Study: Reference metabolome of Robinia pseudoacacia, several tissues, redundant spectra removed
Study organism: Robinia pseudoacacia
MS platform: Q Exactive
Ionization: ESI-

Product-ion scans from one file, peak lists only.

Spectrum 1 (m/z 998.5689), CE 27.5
mzs = [128.8264, 151.9315, 174.8060, 183.2088, 257.8994, 428.0555]
intensities = [88, 90, 85, 89, 100, 98]

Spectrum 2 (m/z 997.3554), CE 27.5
mzs = [284.0324, 285.0401, 286.0434, 593.1505, 594.1534]
intensities = [12, 100, 4, 92, 6]

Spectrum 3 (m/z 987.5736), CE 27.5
mzs = [71.0137, 89.0244, 101.0244, 165.1284, 183.1389, 184.1422, 227.1286, 253.0927, 463.2182, 464.2213]
intensities = [4, 4, 4, 8, 76, 3, 6, 5, 100, 7]

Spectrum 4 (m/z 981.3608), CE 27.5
mzs = [71.0138, 165.1284, 183.1389, 227.1287, 389.1815]
intensities = [3, 22, 67, 100, 31]

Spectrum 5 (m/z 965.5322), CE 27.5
mzs = [165.1284, 183.1389, 209.1182, 227.1287]
intensities = [23, 93, 7, 100]

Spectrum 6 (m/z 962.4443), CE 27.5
mzs = [71.0137, 121.1132, 125.0242, 209.1176, 210.1214, 269.0826, 341.2818, 904.6486]
intensities = [84, 44, 46, 100, 74, 45, 41, 48]

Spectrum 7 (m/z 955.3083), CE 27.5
mzs = [73.0295, 101.0244, 284.0324, 285.0363, 299.0558, 300.0592, 607.1666, 608.1699]
intensities = [3, 3, 88, 4, 100, 5, 41, 3]

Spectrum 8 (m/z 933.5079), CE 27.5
mzs = [165.1284, 183.1389, 184.1422, 209.1181, 227.1287, 228.1319]
intensities = [22, 97, 4, 8, 100, 4]

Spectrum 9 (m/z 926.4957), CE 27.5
mzs = [71.9199, 140.1373, 209.1176, 255.2323, 434.1313, 536.9438, 567.3088, 600.2767, 634.0013, 636.5583, 783.9437]
intensities = [40, 44, 100, 67, 46, 45, 55, 67, 48, 51, 55]

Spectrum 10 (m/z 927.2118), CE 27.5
mzs = [268.0373, 283.0610, 284.0640, 481.0900, 481.2296]
intensities = [29, 100, 6, 15, 6]

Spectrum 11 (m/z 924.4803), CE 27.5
mzs = [116.9288, 145.0297, 209.1180, 210.1225, 225.1134, 226.1142, 255.2316, 256.2360, 257.2386, 398.1338, 863.4919, 864.4880]
intensities = [32, 21, 100, 34, 46, 21, 94, 60, 26, 26, 28, 72]

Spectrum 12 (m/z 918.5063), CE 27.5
mzs = [71.0137, 89.9327, 96.9600, 108.0219, 171.1040, 293.2116, 294.2159, 295.1602, 634.0807, 688.7291, 740.9531, 752.9310, 790.4673]
intensities = [15, 9, 22, 7, 8, 100, 43, 8, 9, 9, 10, 10, 9]

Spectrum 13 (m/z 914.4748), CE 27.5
mzs = [68.9956, 72.9930, 112.9856, 209.1165, 209.2132, 255.2320, 277.2182, 278.2224, 280.8111, 397.1318]
intensities = [100, 39, 77, 53, 36, 50, 54, 66, 37, 83]

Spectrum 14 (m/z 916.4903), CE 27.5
mzs = [71.0141, 75.0089, 80.9653, 89.0244, 94.9808, 96.9599, 112.1312, 113.1254, 135.0308, 209.1174, 229.1741, 233.1928, 277.2179, 397.1343, 447.0668]
intensities = [91, 49, 72, 63, 37, 68, 37, 36, 42, 100, 44, 48, 86, 82, 36]

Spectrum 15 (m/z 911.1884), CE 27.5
mzs = [151.0035, 178.9984, 243.0294, 255.0295, 271.0246, 284.0324, 285.0402, 300.0273, 301.0346, 447.0928, 448.0961, 463.0879, 464.0919]
intensities = [8, 3, 4, 14, 30, 22, 48, 65, 30, 55, 5, 100, 8]

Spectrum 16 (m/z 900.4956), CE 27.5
mzs = [62.9852, 63.9926, 70.0763, 71.0141, 80.9652, 131.9709, 320.0925, 400.6683]
intensities = [58, 32, 100, 44, 75, 34, 35, 32]

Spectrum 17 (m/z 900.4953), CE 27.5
mzs = [62.9852, 78.9185, 80.9647, 106.0480, 148.1346, 404.7359, 422.2123]
intensities = [54, 100, 75, 46, 65, 58, 50]

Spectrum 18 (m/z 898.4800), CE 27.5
mzs = [62.9853, 71.0138, 80.9652, 109.0655, 163.0087, 171.1025, 175.9771, 180.9975, 225.1129, 255.2327, 277.2178, 293.2116, 397.1360, 569.9376]
intensities = [43, 100, 47, 42, 43, 89, 32, 33, 40, 72, 59, 50, 44, 41]

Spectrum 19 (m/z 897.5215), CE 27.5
mzs = [71.0137, 97.0294, 101.0244, 111.0815, 165.1283, 171.1024, 197.1181, 211.1340, 227.1289, 253.0927, 291.1965, 309.2069, 310.2108, 545.2968]
intensities = [3, 4, 4, 5, 4, 4, 21, 5, 3, 17, 39, 100, 6, 6]

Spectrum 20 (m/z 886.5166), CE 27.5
mzs = [61.9883]
intensities = [100]

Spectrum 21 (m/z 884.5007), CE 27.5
mzs = [61.9883]
intensities = [100]

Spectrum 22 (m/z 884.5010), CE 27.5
mzs = [61.9883]
intensities = [100]

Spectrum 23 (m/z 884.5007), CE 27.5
mzs = [61.9883]
intensities = [100]

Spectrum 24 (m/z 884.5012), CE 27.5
mzs = [61.9883]
intensities = [100]

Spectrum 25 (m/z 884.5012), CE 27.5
mzs = [61.9883]
intensities = [100]

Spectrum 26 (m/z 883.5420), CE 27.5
mzs = [61.9883, 171.1025, 253.0925, 277.2169, 309.2067, 327.2173]
intensities = [100, 6, 6, 17, 4, 18]

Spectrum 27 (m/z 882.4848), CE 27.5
mzs = [61.9883]
intensities = [100]

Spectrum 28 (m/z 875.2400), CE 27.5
mzs = [268.0374, 269.0409, 283.0609, 284.0644]
intensities = [69, 5, 100, 6]

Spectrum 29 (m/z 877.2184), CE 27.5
mzs = [133.0294, 151.0035, 285.0401, 286.0437]
intensities = [12, 5, 100, 6]

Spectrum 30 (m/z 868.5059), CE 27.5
mzs = [61.9883]
intensities = [100]

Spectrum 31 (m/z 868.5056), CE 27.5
mzs = [61.9883]
intensities = [100]

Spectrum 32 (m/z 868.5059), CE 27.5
mzs = [61.9883]
intensities = [100]

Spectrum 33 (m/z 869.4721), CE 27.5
mzs = [61.9883, 71.0137, 78.9588, 78.9859, 79.9573, 80.9651, 85.0294, 94.9807, 101.0242, 106.9809, 122.9756, 125.0243, 134.9758, 148.9912, 152.9862, 164.9862, 206.9970, 225.0074, 783.3987, 784.4034, 851.4599, 869.4693]
intensities = [7, 11, 3, 8, 26, 100, 5, 22, 3, 5, 4, 4, 8, 9, 9, 15, 5, 29, 73, 11, 8, 52]

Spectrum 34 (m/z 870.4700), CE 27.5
mzs = [61.9883]
intensities = [100]

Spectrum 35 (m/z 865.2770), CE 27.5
mzs = [284.0325, 285.0402, 286.0437, 447.0929, 448.0959]
intensities = [35, 81, 6, 100, 10]

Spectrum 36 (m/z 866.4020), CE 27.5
mzs = [61.9883]
intensities = [100]

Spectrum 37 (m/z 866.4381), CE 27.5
mzs = [61.9883]
intensities = [100]

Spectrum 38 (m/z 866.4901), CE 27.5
mzs = [61.9883]
intensities = [100]

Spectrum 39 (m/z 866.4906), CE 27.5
mzs = [61.9883]
intensities = [100]

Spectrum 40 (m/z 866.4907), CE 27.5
mzs = [61.9883]
intensities = [100]

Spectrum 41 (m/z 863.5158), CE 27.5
mzs = [61.9883, 71.0137, 89.0245, 101.0245, 109.0658, 235.0814, 253.0924, 277.2169, 278.2205, 289.1806, 290.1844, 307.1906]
intensities = [10, 4, 4, 3, 4, 6, 10, 100, 7, 73, 4, 4]

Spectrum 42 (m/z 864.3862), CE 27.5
mzs = [61.9883]
intensities = [100]

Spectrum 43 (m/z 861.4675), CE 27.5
mzs = [61.9883, 71.0139, 78.9858, 79.9573, 80.9652, 85.0294, 87.0092, 94.9809, 96.9600, 101.0243, 106.9808, 122.9758, 125.0248, 134.9756, 148.9913, 152.9864, 164.9865, 225.0074, 255.2321, 815.4284, 843.4563, 861.4675]
intensities = [5, 12, 9, 30, 100, 4, 5, 23, 4, 5, 6, 5, 5, 8, 11, 9, 14, 27, 6, 9, 9, 100]

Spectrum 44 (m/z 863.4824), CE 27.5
mzs = [61.9882, 71.0136, 78.9589, 78.9857, 79.9573, 80.9651, 85.0294, 87.0088, 94.9808, 106.9810, 122.9756, 125.0244, 134.9756, 136.9918, 148.9909, 152.9858, 164.9863, 206.9967, 225.0073, 255.2322, 537.2731, 863.4816]
intensities = [5, 8, 5, 7, 38, 85, 3, 4, 21, 3, 5, 4, 5, 3, 8, 6, 14, 3, 23, 4, 3, 100]

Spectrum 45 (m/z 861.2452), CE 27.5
mzs = [165.0919, 284.0323, 285.0400, 286.0437, 309.1340, 327.1447, 369.1548, 447.0926, 448.0962]
intensities = [4, 38, 87, 5, 8, 5, 11, 100, 9]

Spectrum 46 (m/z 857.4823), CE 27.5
mzs = [61.9882, 116.9287, 197.1185, 206.8933, 229.0358, 253.0916, 260.8760, 291.1976, 293.2123, 309.2072, 397.1348, 857.4820]
intensities = [26, 74, 27, 11, 13, 51, 11, 25, 96, 74, 13, 100]

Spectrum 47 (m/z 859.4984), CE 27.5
mzs = [61.9882, 101.0235, 116.9291, 171.1022, 208.8662, 210.9302, 211.1332, 235.0820, 253.0932, 277.2170, 309.2054, 327.2169, 463.4044, 513.3043, 529.1685, 545.2945, 563.3047, 784.3887, 823.5225, 859.4971]
intensities = [23, 7, 7, 9, 6, 7, 8, 19, 37, 86, 16, 100, 7, 12, 7, 18, 21, 9, 18, 45]

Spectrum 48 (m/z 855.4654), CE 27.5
mzs = [61.9881, 96.9598, 133.1186, 143.9323, 184.1535, 197.1179, 232.9062, 253.0934, 289.1797, 293.2116, 307.1900, 455.7035, 522.9056, 633.8652, 855.4648]
intensities = [54, 37, 24, 26, 21, 23, 23, 22, 26, 84, 46, 24, 30, 23, 100]

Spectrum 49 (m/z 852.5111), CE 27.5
mzs = [61.9883]
intensities = [100]

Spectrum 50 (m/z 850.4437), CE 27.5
mzs = [61.9883]
intensities = [100]

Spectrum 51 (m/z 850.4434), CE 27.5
mzs = [61.9883]
intensities = [100]

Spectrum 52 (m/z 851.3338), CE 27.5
mzs = [209.1181, 227.1287, 268.0374, 283.0609, 284.0643]
intensities = [30, 15, 46, 100, 7]

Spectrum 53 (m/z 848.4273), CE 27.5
mzs = [61.9883]
intensities = [100]

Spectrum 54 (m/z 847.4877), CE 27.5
mzs = [61.9883, 71.0138, 78.9859, 79.9573, 80.9651, 85.0295, 87.0087, 94.9808, 106.9810, 122.9758, 125.0244, 134.9758, 148.9913, 152.9862, 164.9861, 206.9965, 225.0072, 255.2327, 761.4145, 762.4203, 829.4777, 847.4870]
intensities = [3, 11, 8, 24, 100, 4, 4, 23, 4, 8, 4, 8, 7, 9, 16, 4, 30, 4, 52, 9, 5, 69]

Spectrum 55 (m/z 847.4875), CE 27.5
mzs = [71.0138, 78.9859, 79.9574, 80.9651, 85.0294, 87.0087, 94.9808, 101.0245, 106.9808, 122.9759, 125.0244, 134.9758, 148.9913, 152.9863, 164.9861, 225.0072, 761.4132, 847.4868]
intensities = [11, 8, 21, 100, 4, 4, 22, 4, 5, 5, 4, 6, 8, 7, 14, 21, 8, 93]

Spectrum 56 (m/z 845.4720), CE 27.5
mzs = [71.0138, 78.9859, 79.9573, 80.9651, 85.0294, 87.0088, 94.9808, 106.9811, 122.9756, 125.0244, 134.9757, 148.9913, 152.9861, 164.9863, 206.9972, 225.0072, 845.4716]
intensities = [9, 8, 18, 100, 3, 4, 22, 4, 4, 3, 7, 8, 8, 13, 4, 22, 100]

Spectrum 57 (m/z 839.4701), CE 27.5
mzs = [61.9884, 277.2167, 289.1798, 839.4657]
intensities = [67, 84, 100, 62]

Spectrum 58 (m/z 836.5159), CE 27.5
mzs = [61.9883]
intensities = [100]

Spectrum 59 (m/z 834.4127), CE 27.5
mzs = [61.9883]
intensities = [100]

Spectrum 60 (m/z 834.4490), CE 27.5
mzs = [61.9883]
intensities = [100]
